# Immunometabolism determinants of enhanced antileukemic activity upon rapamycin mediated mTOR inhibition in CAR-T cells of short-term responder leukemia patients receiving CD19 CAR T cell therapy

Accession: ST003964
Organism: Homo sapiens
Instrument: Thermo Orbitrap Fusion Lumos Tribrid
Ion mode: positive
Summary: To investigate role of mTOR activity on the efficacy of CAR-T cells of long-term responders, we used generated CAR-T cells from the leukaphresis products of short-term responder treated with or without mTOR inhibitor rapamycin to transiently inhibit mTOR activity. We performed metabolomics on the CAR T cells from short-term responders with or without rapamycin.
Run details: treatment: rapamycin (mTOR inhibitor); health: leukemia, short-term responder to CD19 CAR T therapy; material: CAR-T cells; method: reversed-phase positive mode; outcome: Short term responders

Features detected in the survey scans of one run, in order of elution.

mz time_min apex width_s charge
457.3500 15.70 9.4e5 6 -
320.1705 15.70 8.7e5 74 -
520.3119 15.70 8.1e5 54 -
518.3326 15.70 7.5e5 20 -
169.1223 15.70 7.1e5 29 -
461.3608 15.70 6.9e5 12 -
158.1539 15.70 5.3e5 9 -
472.3632 15.70 5.2e5 4 -
416.2277 15.70 4.6e5 3 -
456.4047 15.71 1.3e6 11 -
239.1278 15.71 1.3e6 100 -
391.3418 15.71 1.2e6 6 -
480.4261 15.71 8.2e5 5 -
413.3240 15.71 7.9e5 6 -
244.1545 15.71 7.4e5 33 -
1076.3018 15.71 7.3e5 10 -
630.1912 15.71 6.4e5 4 -
460.2546 15.71 5.9e5 4 -
780.5544 15.71 5.4e5 4 -
347.2257 15.71 5.4e5 3 -
488.2855 15.71 4.8e5 10 -
122.1014 15.72 1.9e6 10 -
364.3421 15.72 1.7e6 7 1
122.1008 15.72 1.3e6 11 -
253.1799 15.72 1.2e6 130 -
436.3997 15.72 9.4e5 5 -
484.4361 15.72 9.2e5 18 -
383.2432 15.72 7.9e5 94 -
289.1649 15.72 6.5e5 28 -
392.3734 15.72 6.5e5 3 -
400.2689 15.72 4.9e5 2 -
437.2149 15.73 5.5e5 12 -
111.0440 15.73 5.0e5 5 -
315.1801 15.74 5.6e5 6 -
230.1399 15.74 4.8e5 10 -
149.6100 15.75 1.1e6 3 -
826.5955 15.75 6.4e5 9 -
342.3002 15.75 5.5e5 7 -
284.1858 15.75 4.7e5 7 -
191.1430 15.75 4.6e5 5 -
